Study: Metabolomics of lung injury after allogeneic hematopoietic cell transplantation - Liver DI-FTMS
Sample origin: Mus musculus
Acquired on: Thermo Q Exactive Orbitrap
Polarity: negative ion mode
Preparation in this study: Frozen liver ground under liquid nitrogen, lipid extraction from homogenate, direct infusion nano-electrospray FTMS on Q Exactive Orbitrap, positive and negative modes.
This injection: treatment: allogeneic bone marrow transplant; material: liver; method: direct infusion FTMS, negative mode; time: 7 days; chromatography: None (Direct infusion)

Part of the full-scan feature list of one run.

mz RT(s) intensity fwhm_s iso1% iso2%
844.564 53 2.0e5 70 - -
794.535 53 1.8e5 108 - -
873.534 53 4.4e4 59 - -
840.548 58 7.1e4 43 - -
884.537 63 6.3e4 54 - -
797.550 69 1.3e5 65 - -
347.263 69 5.1e4 32 - -
277.185 74 2.5e7 129 - -
279.180 74 9.9e5 264 - -
291.197 74 1.1e5 97 - -
767.544 74 1.0e5 334 - -
827.555 74 4.5e4 27 - -
816.519 74 4.1e4 38 - -
767.507 80 5.1e4 86 - -
291.200 85 2.6e7 118 - -
305.216 85 1.3e7 65 - -
1400.714 90 6.1e4 329 - -
839.547 96 9.5e4 113 - -
850.581 96 5.3e4 32 - -
1286.822 101 3.4e5 323 - -
1187.831 101 9.3e4 323 - -
1588.683 101 5.8e4 329 - -
818.550 101 5.8e4 302 - -
741.519 101 4.3e4 48 - -
219.176 106 3.1e7 48 - -
1384.804 106 3.1e5 124 - -
777.548 106 1.2e5 118 - -
1439.807 106 1.2e5 248 - -
1087.837 106 7.9e4 318 - -
884.539 106 7.9e4 86 - -
1454.702 106 5.3e4 313 - -
776.527 106 5.0e4 65 - -
1165.841 106 4.9e4 221 - -
1358.863 106 4.4e4 32 - -
739.513 106 4.4e4 54 - -
221.182 112 2.6e5 291 - -
796.546 112 1.3e5 92 - -
840.551 112 7.9e4 124 - -
1487.695 112 5.1e4 59 125 -
765.555 112 4.8e4 27 - -
1338.810 117 8.3e5 253 - -
1152.826 117 6.1e5 291 - -
1284.810 117 1.9e5 81 - -
173.442 117 8.6e4 97 - -
850.582 117 4.8e4 59 - -
852.591 117 4.0e4 65 - -
216.082 123 8.1e5 27 - -
1253.823 123 1.7e5 313 - -
1422.698 123 5.6e4 323 - -
1424.808 123 4.2e4 48 - -
278.188 128 2.6e6 22 - -
1452.808 128 6.4e5 329 - -
1402.789 128 6.4e4 275 - -
1441.804 128 4.5e4 70 - -
1587.806 128 4.5e4 65 - -
804.573 128 4.4e4 259 - -
1486.809 133 1.9e5 323 - -
293.179 133 1.3e5 135 - -
818.557 133 4.9e4 54 - -
1521.697 133 4.1e4 54 120 -
797.540 139 5.1e4 275 - -
1276.739 144 4.2e4 97 - -
918.836 144 4.2e4 59 - -
305.216 150 9.3e6 27 16 -
1418.806 150 7.1e5 280 29 -
1318.812 150 6.0e5 205 - -
1052.832 150 4.3e5 242 - -
1186.828 150 4.1e5 318 - -
986.840 150 3.5e5 323 - -
820.564 150 1.7e5 38 - -
845.567 150 1.4e5 75 - -
820.855 150 8.8e4 307 - -
920.848 150 7.9e4 329 - -
204.086 150 4.1e4 43 - -
892.932 150 3.9e4 92 - -
1086.834 155 4.0e5 318 - -
1386.815 155 3.0e5 318 - -
952.838 155 2.9e5 264 - -
1353.817 155 1.8e5 307 - -
1453.811 155 1.8e5 313 - -
1553.805 155 1.6e5 313 - -
794.536 155 1.2e5 119 - -
1184.816 155 8.6e4 167 - -
1020.842 155 8.2e4 291 - -
871.574 155 5.6e4 59 - -
850.584 155 4.9e4 92 - -
791.538 155 4.3e4 102 - -
1584.791 160 4.8e5 259 - -
1484.798 160 4.2e5 205 - -
1118.824 160 2.9e5 113 - -
1519.803 160 2.0e5 318 - -
1487.813 160 6.6e4 302 - -
803.570 160 6.2e4 108 - -
1273.806 160 5.7e4 280 - -
220.147 166 3.8e5 48 - -
802.566 166 6.6e4 32 - -
875.931 166 4.8e4 27 - -
1566.700 166 4.7e4 156 - -
1158.929 166 3.5e4 48 - -
202.079 171 6.3e6 81 - -
1282.828 171 4.2e4 54 - -
219.176 176 2.8e7 167 - -
291.200 176 1.6e7 27 - -
277.185 176 1.6e7 70 - -
849.577 176 4.6e4 113 - -
992.927 176 4.1e4 108 - -
1058.917 176 4.0e4 32 - -
1092.920 176 4.0e4 27 - -
770.554 176 3.3e4 48 - -
319.232 182 3.6e6 65 - -
219.177 182 5.4e5 38 - -
1018.830 182 1.3e5 156 - -
852.845 182 9.6e4 318 - -
1120.836 182 6.6e4 264 - -
1368.724 182 4.5e4 129 - -
851.570 182 3.6e4 32 - -
886.555 187 7.0e5 38 7 -
795.543 187 1.6e5 108 - -
219.179 187 4.6e4 75 - -
221.150 187 4.4e4 86 - -
219.177 193 2.6e5 48 - -
1118.824 193 2.5e5 199 - -
837.541 193 8.4e4 151 - -
219.173 193 5.3e4 65 - -
752.536 193 3.5e4 38 - -
202.079 198 5.9e6 22 - -
1387.819 198 7.6e4 313 - -
1174.821 198 3.3e4 59 - -
1520.805 198 3.2e4 65 - -
216.082 203 7.8e5 97 - -
249.150 203 2.3e5 27 - -
1136.927 203 1.2e5 27 - -
797.550 203 1.0e5 269 - -
1036.933 203 9.1e4 43 - -
920.928 203 7.3e4 75 - -
1236.921 203 6.6e4 264 - -
848.575 203 6.3e4 48 - -
1202.919 203 5.6e4 242 - -
1302.913 203 5.1e4 167 - -
1402.906 203 4.8e4 216 - -
1220.713 203 3.2e4 48 - -
291.200 209 1.6e7 43 - -
473.283 214 6.1e6 27 - -
306.219 214 1.3e6 81 5 -
220.147 214 3.5e5 75 - -
802.566 220 6.9e4 54 - -
836.537 220 6.0e4 162 - -
1487.696 220 5.1e4 194 - -
1324.814 220 4.3e4 32 - -
1084.822 220 4.2e4 38 - -
1550.790 225 1.1e5 97 - -
798.553 225 9.8e4 70 - -
987.844 225 6.9e4 302 - -
747.519 225 6.3e4 92 - -
1141.822 225 4.8e4 248 - -
202.079 230 6.2e6 92 - -
886.555 230 6.4e5 27 - -
771.519 230 1.2e5 97 - -
848.576 230 6.4e4 59 76 -
778.552 230 5.1e4 124 - -
1158.912 230 3.8e4 81 - -
826.584 236 5.2e4 210 - -
953.842 236 5.1e4 264 - -
827.587 236 5.0e4 108 - -
1390.806 236 3.9e4 59 - -
307.222 241 6.7e4 65 - -
716.617 241 4.2e4 97 - -
1388.695 241 4.2e4 210 - -
1441.804 241 3.4e4 81 - -
845.549 247 7.0e4 65 - -
339.177 247 5.4e4 199 - -
887.850 247 4.7e4 102 - -
1424.808 247 4.1e4 189 - -
824.577 252 7.1e4 97 - -
1587.690 252 5.5e4 307 - -
234.163 252 3.8e4 75 - -
844.564 257 1.4e5 59 - -
173.442 257 1.0e5 54 - -
289.139 257 5.7e4 313 - -
292.206 257 5.4e4 146 - -
1587.807 257 4.1e4 65 - -
796.547 263 1.2e5 205 - -
204.086 263 5.0e4 113 - -
871.573 263 4.0e4 129 - -
1421.704 263 3.9e4 129 - -
1158.929 263 3.4e4 75 - -
794.540 268 5.8e4 237 - -
848.575 268 5.5e4 70 - -
850.584 268 4.5e4 81 - -
1286.705 268 4.0e4 189 - -
1074.828 268 3.4e4 54 - -
219.177 273 5.0e5 119 - -
799.557 279 1.1e5 81 - -
1318.809 284 4.5e5 108 - -
1018.830 284 1.2e5 173 - -
798.553 284 9.6e4 102 - -
1119.827 284 5.2e4 113 - -
1336.915 284 3.5e4 38 - -
291.200 290 1.7e7 124 - -
277.185 290 1.6e7 75 0 -
